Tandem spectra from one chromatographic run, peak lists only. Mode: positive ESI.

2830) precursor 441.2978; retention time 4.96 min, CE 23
119.9563; 3 / 145.0858; 3 / 203.1944; 3 / 227.8833; 4 / 256.1432; 3 / 365.8228; 4 / 370.8344; 3 / 408.6777; 3 / 441.2979; 100

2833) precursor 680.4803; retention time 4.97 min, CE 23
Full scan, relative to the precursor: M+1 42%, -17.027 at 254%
184.0732; 100 / 249.9077; 14 / 261.9684; 15 / 408.7202; 18 / 495.4047; 32

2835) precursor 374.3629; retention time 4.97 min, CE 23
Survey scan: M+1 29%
50.9028; 1 / 63.9297; 1 / 92.0409; 1 / 129.1102; 1 / 374.3629; 100

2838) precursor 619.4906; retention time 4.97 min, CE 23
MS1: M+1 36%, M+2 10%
619.4902; 100

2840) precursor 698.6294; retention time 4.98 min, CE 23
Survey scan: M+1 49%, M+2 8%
102.1276; 100 / 103.1312; 25 / 184.0735; 53 / 211.9130; 13 / 221.0844; 25 / 239.0951; 16 / 295.1031; 23 / 516.3729; 17 / 640.3681; 30 / 643.5843; 14

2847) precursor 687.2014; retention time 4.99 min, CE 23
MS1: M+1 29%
184.0728; 31 / 355.0706; 27 / 356.0705; 28 / 357.0678; 31 / 358.0686; 39 / 429.0877; 30 / 430.0882; 67 / 431.0869; 77 / 432.0873; 100 / 619.4897; 62

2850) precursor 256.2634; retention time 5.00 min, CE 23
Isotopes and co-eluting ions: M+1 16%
256.2633; 100

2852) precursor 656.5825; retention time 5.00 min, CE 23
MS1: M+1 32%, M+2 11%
76.9046; 71 / 102.1275; 93 / 171.1270; 67 / 203.0336; 86 / 613.3391; 76 / 638.3785; 100

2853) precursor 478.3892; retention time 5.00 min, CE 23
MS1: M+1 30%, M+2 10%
68.9959; 73 / 73.0059; 72 / 78.9056; 76 / 221.8939; 88 / 302.7516; 100 / 440.9342; 76

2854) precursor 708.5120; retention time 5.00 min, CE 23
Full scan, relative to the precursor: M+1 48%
162.0760; 2 / 184.0740; 2 / 202.0888; 4 / 547.5212; 2 / 551.3284; 15 / 555.2289; 3 / 607.3907; 59 / 608.3982; 2 / 663.4535; 100 / 664.4551; 4

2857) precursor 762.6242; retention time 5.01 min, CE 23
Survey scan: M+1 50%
100.1121; 1 / 498.3779; 4 / 500.3946; 1 / 762.6237; 100

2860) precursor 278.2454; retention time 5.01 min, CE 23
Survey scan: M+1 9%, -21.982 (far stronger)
149.0235; 5 / 166.8064; 1 / 224.8617; 1 / 225.2124; 1 / 234.1066; 1 / 278.2454; 100

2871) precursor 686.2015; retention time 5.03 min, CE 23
184.0732; 16 / 239.0945; 16 / 355.0689; 33 / 356.0685; 15 / 357.0670; 34 / 359.0282; 17 / 361.0260; 25 / 429.0886; 58 / 430.0899; 46 / 431.0865; 100

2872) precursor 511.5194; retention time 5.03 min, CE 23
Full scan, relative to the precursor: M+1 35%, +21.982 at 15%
107.9956; 40 / 184.0733; 55 / 227.9751; 40 / 256.2637; 100 / 285.2677; 39 / 343.2227; 40 / 433.6657; 39 / 439.4881; 42 / 474.2269; 42

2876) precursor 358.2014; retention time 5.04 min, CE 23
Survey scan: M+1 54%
88.9783; 53 / 108.0376; 51 / 144.0627; 46 / 268.0279; 63 / 358.2018; 100

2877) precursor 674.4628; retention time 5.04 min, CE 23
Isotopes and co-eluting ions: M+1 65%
173.0968; 7 / 184.0732; 100 / 267.1224; 7 / 323.1856; 19 / 433.1862; 16 / 489.2465; 14 / 527.3007; 12 / 545.3091; 12

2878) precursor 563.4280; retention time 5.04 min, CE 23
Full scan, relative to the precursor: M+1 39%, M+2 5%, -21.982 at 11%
61.8909; 77 / 133.0857; 81 / 169.8544; 73 / 184.0737; 96 / 327.3373; 100 / 346.2594; 72

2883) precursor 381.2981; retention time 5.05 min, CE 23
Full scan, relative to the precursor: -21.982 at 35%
85.0818; 3 / 139.9499; 3 / 273.2359; 3 / 381.2980; 100

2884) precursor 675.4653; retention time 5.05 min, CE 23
148.1172; 5 / 172.8604; 5 / 184.0733; 100 / 192.1560; 6 / 230.8221; 6 / 392.4479; 6 / 490.2515; 6 / 517.8618; 5

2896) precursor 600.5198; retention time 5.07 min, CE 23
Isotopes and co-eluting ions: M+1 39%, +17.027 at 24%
71.9638; 60 / 198.9628; 56 / 266.0180; 58 / 323.3483; 69 / 357.2398; 70 / 411.3466; 100

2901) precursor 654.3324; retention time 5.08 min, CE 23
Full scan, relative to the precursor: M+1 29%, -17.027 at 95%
90.0528; 72 / 109.0450; 63 / 139.8991; 60 / 184.0737; 100 / 456.3392; 58 / 475.0020; 72 / 491.2402; 73 / 513.7973; 71

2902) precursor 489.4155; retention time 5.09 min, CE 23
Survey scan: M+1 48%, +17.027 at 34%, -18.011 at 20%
202.0656; 9 / 237.1342; 10 / 279.0994; 5 / 364.9249; 5 / 377.1880; 48 / 405.3195; 7 / 433.2496; 59 / 471.4062; 24 / 489.4142; 100

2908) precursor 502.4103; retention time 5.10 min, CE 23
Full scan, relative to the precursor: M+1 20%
74.9554; 45 / 299.0617; 100 / 315.8459; 42 / 341.2687; 59 / 369.2998; 82 / 415.0348; 60 / 459.2470; 44

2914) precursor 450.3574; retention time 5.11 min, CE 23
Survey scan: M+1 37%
53.0632; 82 / 97.0159; 77 / 151.1362; 83 / 204.9028; 94 / 206.8626; 97 / 283.2514; 79 / 348.2716; 82 / 437.9898; 100

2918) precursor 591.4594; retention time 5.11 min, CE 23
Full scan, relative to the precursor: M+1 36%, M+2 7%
591.4586; 100

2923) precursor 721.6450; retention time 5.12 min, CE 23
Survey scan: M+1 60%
184.0740; 1 / 196.9566; 1 / 204.2582; 1 / 215.1728; 1 / 363.6694; 1 / 380.3163; 2 / 591.4573; 2 / 607.3907; 1 / 641.4473; 1 / 721.6448; 100

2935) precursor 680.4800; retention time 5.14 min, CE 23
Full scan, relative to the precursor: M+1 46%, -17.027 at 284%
107.1129; 6 / 115.0864; 6 / 177.0312; 6 / 184.0732; 100 / 185.0771; 8 / 379.3316; 12 / 384.1122; 5 / 397.3422; 9 / 398.3463; 9 / 495.4060; 13

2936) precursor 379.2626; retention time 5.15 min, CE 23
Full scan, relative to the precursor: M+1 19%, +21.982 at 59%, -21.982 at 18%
82.9748; 2 / 88.0435; 2 / 89.0595; 2 / 98.1182; 2 / 113.8707; 2 / 277.8903; 2 / 343.8615; 2 / 379.2619; 100

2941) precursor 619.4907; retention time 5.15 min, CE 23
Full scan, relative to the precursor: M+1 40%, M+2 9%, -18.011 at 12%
619.4897; 100

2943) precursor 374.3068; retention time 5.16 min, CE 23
326.3419; 100

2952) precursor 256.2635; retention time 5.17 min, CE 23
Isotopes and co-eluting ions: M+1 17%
256.2632; 100

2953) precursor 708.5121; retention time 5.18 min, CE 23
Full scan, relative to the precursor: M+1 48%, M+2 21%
140.0222; 2 / 162.0760; 3 / 184.0734; 6 / 343.7772; 2 / 551.3275; 22 / 554.7640; 3 / 607.3905; 73 / 609.9033; 3 / 663.4525; 100 / 664.4586; 4

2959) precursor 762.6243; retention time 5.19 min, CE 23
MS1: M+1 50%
100.1121; 1 / 498.3786; 3 / 500.3953; 1 / 762.6238; 100

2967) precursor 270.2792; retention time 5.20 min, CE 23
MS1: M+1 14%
270.2790; 100

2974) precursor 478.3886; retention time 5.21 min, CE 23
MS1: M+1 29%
89.0568; 8 / 132.0252; 11 / 211.7519; 11 / 222.0523; 11 / 365.3950; 10 / 478.3860; 100

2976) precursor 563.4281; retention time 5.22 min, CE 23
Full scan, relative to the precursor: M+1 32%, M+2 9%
563.4278; 100

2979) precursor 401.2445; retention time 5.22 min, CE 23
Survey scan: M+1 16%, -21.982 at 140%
57.0698; 1 / 66.9792; 1 / 112.9655; 1 / 115.9220; 1 / 122.9827; 1 / 182.8340; 1 / 202.0890; 2 / 246.9618; 1 / 401.2445; 100

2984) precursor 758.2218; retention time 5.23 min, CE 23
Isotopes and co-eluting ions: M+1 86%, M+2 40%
221.0844; 23 / 225.0432; 14 / 239.0956; 23 / 281.0521; 30 / 299.0614; 100 / 355.0703; 48 / 359.0294; 38 / 415.0363; 51 / 429.0882; 67 / 503.1080; 73

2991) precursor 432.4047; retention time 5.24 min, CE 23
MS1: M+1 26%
76.8991; 59 / 122.0176; 79 / 289.7166; 64 / 377.1876; 100

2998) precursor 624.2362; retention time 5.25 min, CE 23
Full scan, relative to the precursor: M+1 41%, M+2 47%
88.1122; 41 / 184.0734; 50 / 221.0845; 78 / 225.7736; 31 / 239.0951; 77 / 295.1031; 100 / 369.1219; 85

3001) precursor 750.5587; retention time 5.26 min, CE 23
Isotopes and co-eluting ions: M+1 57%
86.9638; 2 / 88.1120; 100 / 96.8566; 2 / 100.0940; 2 / 202.0888; 3 / 316.1789; 2 / 607.3894; 8 / 663.4519; 11 / 750.5627; 4

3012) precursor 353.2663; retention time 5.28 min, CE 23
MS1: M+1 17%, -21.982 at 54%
353.2660; 100

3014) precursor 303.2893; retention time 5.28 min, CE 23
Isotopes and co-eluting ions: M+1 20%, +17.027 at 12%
57.0699; 65 / 57.9048; 40 / 107.0702; 56 / 164.8394; 52 / 164.9712; 38 / 219.1229; 65 / 228.8717; 43 / 237.1337; 100 / 242.9764; 46

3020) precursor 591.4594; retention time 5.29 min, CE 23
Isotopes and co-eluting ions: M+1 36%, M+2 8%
591.4586; 100

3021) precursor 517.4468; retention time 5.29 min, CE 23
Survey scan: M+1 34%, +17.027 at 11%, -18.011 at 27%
132.1442; 10 / 139.1814; 10 / 202.0890; 18 / 239.1125; 12 / 267.9234; 10 / 287.1264; 12 / 457.3861; 23 / 475.4006; 100 / 495.0643; 11 / 517.4470; 37

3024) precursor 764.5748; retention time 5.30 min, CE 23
85.1012; 5 / 102.1276; 100 / 482.3831; 4 / 500.3939; 26 / 607.3909; 15 / 663.4531; 26

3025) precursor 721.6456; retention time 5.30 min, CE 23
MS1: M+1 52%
115.0754; 1 / 184.0734; 1 / 202.0657; 1 / 380.3156; 2 / 591.4591; 2 / 607.3907; 1 / 663.4529; 1 / 721.6445; 100

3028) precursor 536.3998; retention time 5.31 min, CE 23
167.0552; 2 / 281.0508; 5 / 281.2947; 2 / 282.2792; 4 / 299.0615; 10 / 299.3056; 6 / 395.3144; 2 / 415.0362; 6 / 503.1058; 4 / 536.3991; 100

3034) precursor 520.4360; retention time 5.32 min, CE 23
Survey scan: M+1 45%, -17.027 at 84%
104.0482; 57 / 136.9619; 48 / 142.8855; 52 / 154.9415; 53 / 202.0890; 100 / 312.0138; 50 / 338.3254; 49 / 458.2948; 49 / 489.8345; 59 / 520.4372; 65

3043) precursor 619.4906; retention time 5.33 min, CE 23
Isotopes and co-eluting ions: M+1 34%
619.4899; 100

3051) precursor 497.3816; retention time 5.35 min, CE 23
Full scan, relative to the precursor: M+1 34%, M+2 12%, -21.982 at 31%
89.0595; 4 / 111.9410; 3 / 233.0546; 3 / 311.3197; 4 / 392.0742; 4 / 476.1743; 4 / 497.3813; 100

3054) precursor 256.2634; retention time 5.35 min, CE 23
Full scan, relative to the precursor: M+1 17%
256.2632; 100

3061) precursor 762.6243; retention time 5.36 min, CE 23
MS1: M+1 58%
100.1121; 1 / 482.3826; 1 / 498.3779; 3 / 500.3968; 1 / 762.6237; 100

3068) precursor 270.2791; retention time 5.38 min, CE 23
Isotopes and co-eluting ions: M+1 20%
202.0890; 1 / 270.2791; 100

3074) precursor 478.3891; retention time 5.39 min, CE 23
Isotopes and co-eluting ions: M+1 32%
88.0065; 94 / 119.9419; 83 / 144.0888; 77 / 166.2170; 74 / 203.0526; 92 / 224.1410; 77 / 278.8972; 87 / 281.2241; 89 / 478.3874; 100

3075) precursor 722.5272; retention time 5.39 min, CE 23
184.0734; 75 / 224.1950; 7 / 380.3161; 22 / 406.1609; 8 / 534.3710; 7 / 551.3289; 15 / 592.4587; 16 / 607.3917; 68 / 663.4535; 100 / 690.4686; 54

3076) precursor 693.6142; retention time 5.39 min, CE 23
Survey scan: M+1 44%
184.0735; 5 / 196.8269; 1 / 341.2771; 1 / 352.2855; 1 / 431.4045; 1 / 563.4265; 4 / 693.6136; 100

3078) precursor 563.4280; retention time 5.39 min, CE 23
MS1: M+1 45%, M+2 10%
397.3318; 1 / 563.4276; 100

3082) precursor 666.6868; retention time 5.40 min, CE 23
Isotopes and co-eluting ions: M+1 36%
102.1277; 23 / 184.0734; 27 / 497.2704; 14 / 498.2744; 14 / 552.3329; 11 / 553.3343; 37 / 554.3384; 73 / 565.5661; 84 / 609.3965; 34 / 610.4000; 100

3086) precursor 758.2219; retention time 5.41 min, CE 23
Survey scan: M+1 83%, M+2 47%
221.0850; 19 / 239.0953; 23 / 281.0510; 36 / 299.0615; 100 / 341.0188; 17 / 355.0697; 51 / 359.0288; 36 / 415.0358; 49 / 429.0888; 85 / 503.1071; 72

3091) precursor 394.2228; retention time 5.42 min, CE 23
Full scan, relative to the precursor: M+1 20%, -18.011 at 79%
116.9519; 35 / 209.1176; 100 / 230.8707; 37 / 244.1107; 35 / 297.1200; 41 / 311.8515; 35

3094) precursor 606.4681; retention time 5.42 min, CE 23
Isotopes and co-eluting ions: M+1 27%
133.0863; 3 / 173.1534; 5 / 184.0740; 3 / 202.0658; 3 / 362.9996; 3 / 380.8367; 3 / 445.2684; 3 / 477.4277; 3 / 495.2652; 36 / 551.3282; 100

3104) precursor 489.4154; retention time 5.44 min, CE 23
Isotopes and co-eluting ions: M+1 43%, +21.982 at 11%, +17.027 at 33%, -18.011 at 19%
214.9997; 5 / 237.1330; 6 / 377.1881; 47 / 378.1894; 6 / 418.9956; 8 / 433.2159; 6 / 433.2507; 55 / 446.2720; 6 / 471.4048; 30 / 489.4151; 100

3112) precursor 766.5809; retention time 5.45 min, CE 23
102.1277; 100 / 103.1310; 22 / 184.0731; 6 / 500.3929; 15 / 501.3977; 26 / 502.4008; 18 / 608.3934; 6 / 609.3935; 7 / 664.4565; 9 / 665.4615; 17

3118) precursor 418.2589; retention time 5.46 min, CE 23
52.4171; 91 / 52.8833; 78 / 55.7926; 80 / 65.4195; 94 / 70.0779; 75 / 70.9821; 100 / 72.5196; 86 / 89.0911; 84 / 110.4718; 80 / 274.5589; 75

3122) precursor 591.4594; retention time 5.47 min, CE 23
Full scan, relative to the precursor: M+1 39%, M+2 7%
591.4586; 100

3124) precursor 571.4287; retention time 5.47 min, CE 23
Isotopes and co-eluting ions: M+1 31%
133.0857; 100 / 155.0988; 10 / 177.1119; 52 / 199.1253; 19 / 221.1386; 42 / 243.1516; 29 / 341.3434; 14 / 370.6696; 11 / 437.8983; 12 / 571.4239; 15

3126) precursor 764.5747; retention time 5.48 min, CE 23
85.1012; 4 / 102.1277; 100 / 482.3832; 6 / 500.3943; 32 / 551.3271; 5 / 607.3908; 12 / 663.4541; 26

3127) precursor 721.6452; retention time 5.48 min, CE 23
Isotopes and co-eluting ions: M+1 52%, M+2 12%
184.0732; 2 / 380.3159; 2 / 439.3900; 1 / 591.4586; 1 / 607.3897; 1 / 663.4516; 1 / 721.6443; 100

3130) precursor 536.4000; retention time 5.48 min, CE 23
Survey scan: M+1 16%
239.0952; 1 / 281.0512; 3 / 281.2953; 3 / 282.2787; 4 / 299.0619; 10 / 299.3058; 6 / 415.0374; 2 / 416.0379; 1 / 503.1071; 3 / 536.3987; 100

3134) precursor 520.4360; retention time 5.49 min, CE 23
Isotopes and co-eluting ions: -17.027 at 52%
70.0729; 65 / 102.1278; 100 / 199.7876; 65 / 224.0760; 58 / 414.6709; 60 / 478.4005; 66

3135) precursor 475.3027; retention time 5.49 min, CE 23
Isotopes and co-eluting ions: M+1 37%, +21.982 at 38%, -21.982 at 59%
57.9544; 2 / 239.1121; 2 / 320.8204; 2 / 363.1721; 7 / 391.3051; 2 / 401.2285; 2 / 414.8731; 2 / 419.2361; 4 / 457.3905; 3 / 475.3026; 100

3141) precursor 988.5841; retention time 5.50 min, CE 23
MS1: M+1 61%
433.0033; 15 / 451.0140; 100 / 469.0236; 11 / 507.0765; 39 / 525.0880; 17 / 535.1449; 17 / 563.1407; 9 / 581.1500; 20 / 591.2066; 11 / 637.2127; 10

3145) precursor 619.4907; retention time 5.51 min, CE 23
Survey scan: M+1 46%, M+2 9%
619.4896; 100

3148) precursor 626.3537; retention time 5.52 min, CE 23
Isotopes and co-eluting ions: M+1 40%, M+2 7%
171.0139; 50 / 201.2442; 32 / 222.0855; 31 / 274.9823; 88 / 292.9924; 72 / 295.1052; 41 / 349.0562; 100 / 392.3065; 47 / 405.1182; 55 / 595.8384; 32

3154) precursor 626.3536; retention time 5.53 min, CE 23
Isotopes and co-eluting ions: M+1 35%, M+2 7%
79.0552; 71 / 80.9699; 67 / 165.8564; 70 / 202.0656; 100 / 335.8992; 69 / 349.0547; 80 / 429.9104; 64 / 568.9333; 79

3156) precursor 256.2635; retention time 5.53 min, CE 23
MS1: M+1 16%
256.2632; 100

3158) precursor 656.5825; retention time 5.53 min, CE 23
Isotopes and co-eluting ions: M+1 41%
88.1121; 100 / 150.1895; 14 / 173.1541; 18 / 184.0732; 38 / 202.0890; 28 / 264.0339; 15 / 594.1827; 15 / 618.9189; 16

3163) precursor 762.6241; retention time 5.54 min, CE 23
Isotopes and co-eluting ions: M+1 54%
100.1119; 1 / 482.3838; 1 / 498.3786; 3 / 500.3940; 1 / 762.6234; 100

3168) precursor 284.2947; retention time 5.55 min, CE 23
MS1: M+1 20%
284.2947; 100

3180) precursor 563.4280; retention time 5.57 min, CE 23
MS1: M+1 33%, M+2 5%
397.3304; 1 / 563.4277; 100

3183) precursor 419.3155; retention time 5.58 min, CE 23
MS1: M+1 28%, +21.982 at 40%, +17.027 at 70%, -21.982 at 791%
57.0699; 58 / 71.0854; 100 / 85.1011; 43 / 149.0233; 58

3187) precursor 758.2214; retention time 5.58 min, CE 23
184.0731; 25 / 221.0844; 18 / 281.0508; 35 / 299.0617; 100 / 341.0178; 17 / 355.0696; 36 / 359.0282; 29 / 415.0371; 42 / 429.0881; 66 / 503.1067; 56

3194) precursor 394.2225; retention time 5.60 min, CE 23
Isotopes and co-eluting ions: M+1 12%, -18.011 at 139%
57.0735; 35 / 209.1174; 100 / 218.0415; 36 / 363.8366; 35 / 392.3596; 38

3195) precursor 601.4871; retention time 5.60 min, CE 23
83.0854; 35 / 95.0853; 37 / 116.9431; 35 / 229.0016; 66 / 267.0898; 39 / 281.1049; 100 / 283.0850; 57 / 297.1006; 73 / 412.3465; 35 / 435.2786; 44

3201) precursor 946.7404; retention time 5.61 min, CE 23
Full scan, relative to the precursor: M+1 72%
141.8953; 6 / 184.8076; 5 / 200.9102; 6 / 232.8818; 5 / 551.3279; 34 / 604.6233; 6 / 607.3909; 100 / 608.3979; 5 / 663.4520; 96 / 873.2488; 6

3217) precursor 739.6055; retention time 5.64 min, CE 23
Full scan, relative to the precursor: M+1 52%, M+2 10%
106.0530; 57 / 117.0911; 100 / 173.1531; 57 / 175.1328; 90 / 184.0734; 72 / 198.9086; 45 / 222.9331; 48 / 312.1429; 50 / 341.1252; 46 / 619.4911; 71

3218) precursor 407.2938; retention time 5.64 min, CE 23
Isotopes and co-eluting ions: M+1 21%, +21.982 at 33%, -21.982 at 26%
79.9506; 1 / 365.2235; 1 / 407.2939; 100

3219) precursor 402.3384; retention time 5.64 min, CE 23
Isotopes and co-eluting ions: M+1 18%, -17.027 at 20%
168.9639; 23 / 176.1407; 25 / 259.1564; 26 / 267.2679; 100 / 338.9961; 30 / 402.3427; 48

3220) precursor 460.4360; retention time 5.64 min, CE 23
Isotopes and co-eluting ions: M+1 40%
98.4010; 85 / 118.1678; 86 / 120.3665; 97 / 135.7412; 94 / 180.6257; 99 / 180.9940; 89 / 314.8124; 100

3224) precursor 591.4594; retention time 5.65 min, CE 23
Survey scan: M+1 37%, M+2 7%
591.4584; 100

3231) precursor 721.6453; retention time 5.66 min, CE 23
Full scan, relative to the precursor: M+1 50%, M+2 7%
184.0733; 3 / 380.3158; 2 / 465.2513; 1 / 663.4537; 1 / 675.4851; 1 / 721.6450; 100

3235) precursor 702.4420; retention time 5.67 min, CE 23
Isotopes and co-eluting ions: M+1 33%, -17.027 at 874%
184.0736; 100 / 313.0208; 41 / 355.0699; 63 / 371.1020; 60 / 486.6988; 37 / 678.6240; 38

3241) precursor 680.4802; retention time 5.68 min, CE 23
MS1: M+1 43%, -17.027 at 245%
102.1277; 100 / 115.0866; 95 / 379.3314; 78 / 380.3356; 75 / 397.3407; 64 / 398.3461; 90 / 598.5668; 32 / 607.3875; 63 / 650.5800; 49 / 663.4542; 65

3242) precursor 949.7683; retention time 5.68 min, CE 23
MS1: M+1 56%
132.8369; 20 / 139.0730; 20 / 147.8516; 21 / 202.0889; 35 / 352.9625; 23 / 381.9944; 26 / 591.4556; 100 / 593.0460; 20 / 889.1843; 22 / 899.0330; 21

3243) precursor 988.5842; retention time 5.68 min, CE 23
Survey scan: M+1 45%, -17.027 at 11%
202.0890; 9 / 433.0029; 13 / 451.0144; 100 / 469.0263; 14 / 507.0764; 31 / 525.0873; 19 / 535.1461; 11 / 563.1379; 11 / 581.1489; 17 / 637.2133; 15

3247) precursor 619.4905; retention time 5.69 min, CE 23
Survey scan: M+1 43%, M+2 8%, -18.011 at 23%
619.4899; 100

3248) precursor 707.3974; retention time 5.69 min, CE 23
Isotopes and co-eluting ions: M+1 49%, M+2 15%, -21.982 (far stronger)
184.0733; 2 / 551.3266; 1 / 607.3901; 1 / 651.3353; 1 / 663.4536; 2 / 707.3973; 100

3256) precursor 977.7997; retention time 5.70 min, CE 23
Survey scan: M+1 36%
619.4904; 100 / 675.5975; 14 / 711.5783; 14 / 729.0635; 13 / 889.7346; 14

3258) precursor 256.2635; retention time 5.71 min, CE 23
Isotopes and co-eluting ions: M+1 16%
256.2633; 100

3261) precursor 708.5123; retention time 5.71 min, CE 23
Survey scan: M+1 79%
162.0761; 1 / 184.0733; 8 / 389.1220; 1 / 495.2655; 1 / 551.3283; 19 / 607.3904; 60 / 608.3934; 2 / 641.7145; 1 / 663.4530; 100 / 664.4601; 3

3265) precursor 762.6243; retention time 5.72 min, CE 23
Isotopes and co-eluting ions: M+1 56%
100.1120; 1 / 482.3846; 1 / 498.3785; 4 / 500.3940; 1 / 762.6234; 100

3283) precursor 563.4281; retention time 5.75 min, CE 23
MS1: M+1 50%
397.3297; 1 / 563.4277; 100

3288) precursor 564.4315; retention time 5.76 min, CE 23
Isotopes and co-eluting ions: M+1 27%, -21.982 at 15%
102.1276; 1 / 281.2946; 1 / 282.2785; 1 / 299.3060; 1 / 309.3259; 1 / 310.3094; 1 / 327.3362; 1 / 398.3331; 1 / 564.4307; 100

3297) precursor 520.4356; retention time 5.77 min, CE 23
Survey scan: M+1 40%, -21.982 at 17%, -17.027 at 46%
83.0117; 14 / 102.1279; 34 / 107.9047; 12 / 112.0790; 12 / 136.1031; 13 / 202.0890; 25 / 329.9432; 12 / 393.1925; 12 / 395.1468; 13 / 520.4318; 100

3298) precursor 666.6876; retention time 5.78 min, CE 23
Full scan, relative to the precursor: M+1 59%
102.1277; 21 / 184.0729; 19 / 281.2948; 9 / 497.2717; 13 / 498.2772; 13 / 553.3360; 38 / 554.3386; 62 / 565.5660; 83 / 609.3974; 37 / 610.4003; 100

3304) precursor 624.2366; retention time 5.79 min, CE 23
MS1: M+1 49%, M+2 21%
88.1120; 72 / 184.0732; 44 / 221.0847; 55 / 239.0953; 91 / 259.3151; 22 / 295.1029; 100 / 369.1211; 56 / 537.5355; 49 / 555.4351; 24 / 565.5658; 46

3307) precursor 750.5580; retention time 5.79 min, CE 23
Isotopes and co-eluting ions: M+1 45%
88.1121; 100 / 102.1278; 1 / 184.0733; 15 / 185.0766; 3 / 551.3264; 2 / 607.3907; 7 / 620.4949; 1 / 663.4525; 12 / 750.5563; 7

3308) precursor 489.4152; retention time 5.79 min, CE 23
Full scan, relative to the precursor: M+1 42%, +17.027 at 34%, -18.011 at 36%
237.1336; 6 / 377.1874; 65 / 378.1902; 4 / 405.3203; 6 / 433.2500; 82 / 434.2527; 6 / 463.0892; 4 / 471.4030; 30 / 475.4007; 5 / 489.4149; 100

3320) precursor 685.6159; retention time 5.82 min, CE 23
88.1121; 17 / 355.0697; 39 / 356.0706; 38 / 357.0681; 19 / 359.0289; 32 / 360.0294; 31 / 429.0885; 69 / 430.0892; 100 / 431.0866; 49 / 643.5858; 18

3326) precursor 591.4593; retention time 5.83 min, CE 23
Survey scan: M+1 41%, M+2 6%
591.4586; 100

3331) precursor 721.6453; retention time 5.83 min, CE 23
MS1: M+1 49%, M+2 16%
184.0733; 2 / 380.3157; 2 / 591.4603; 1 / 607.3906; 1 / 663.4517; 1 / 721.6445; 100

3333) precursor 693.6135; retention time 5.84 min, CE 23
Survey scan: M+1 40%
77.8963; 1 / 184.0733; 2 / 352.2854; 2 / 411.3550; 1 / 453.5466; 1 / 480.7068; 1 / 563.4277; 5 / 564.4273; 1 / 641.3405; 1 / 693.6134; 100

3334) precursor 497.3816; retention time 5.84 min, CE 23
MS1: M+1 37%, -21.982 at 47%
73.0004; 3 / 116.9444; 2 / 118.9938; 3 / 202.0657; 4 / 497.3819; 100

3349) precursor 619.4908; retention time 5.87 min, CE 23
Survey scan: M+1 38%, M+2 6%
619.4899; 100

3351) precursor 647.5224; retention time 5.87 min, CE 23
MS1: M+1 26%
87.9087; 1 / 103.9642; 1 / 129.1033; 1 / 184.0737; 5 / 276.9754; 1 / 363.3747; 1 / 365.2317; 1 / 472.8338; 1 / 563.4253; 2 / 647.5219; 100

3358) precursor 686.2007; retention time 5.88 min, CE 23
88.1121; 23 / 355.0694; 25 / 357.0690; 28 / 359.0283; 19 / 360.0282; 17 / 361.0279; 18 / 429.0881; 45 / 430.0888; 39 / 431.0869; 100 / 643.5904; 26

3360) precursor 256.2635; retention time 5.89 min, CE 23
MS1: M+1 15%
256.2633; 100

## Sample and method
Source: Homo sapiens
Mass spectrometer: Thermo Orbitrap Exploris 240
Preparation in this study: Cells washed with PBS, scraped in cold 50% methanol, lipids extracted twice with chloroform, dried, resuspended in methanol:chloroform:isopropanol 1:1:1; reverse-phase C18 UHPLC, Orbitrap Exploris 240, positive mode, full scan with dd-MS2.
Time: 72 hours post infection
Strain: HFF-hTERT fibroblasts
Treatment: HCMV infection (TB40/E-GFP)
Material: cultured fibroblast cells
Run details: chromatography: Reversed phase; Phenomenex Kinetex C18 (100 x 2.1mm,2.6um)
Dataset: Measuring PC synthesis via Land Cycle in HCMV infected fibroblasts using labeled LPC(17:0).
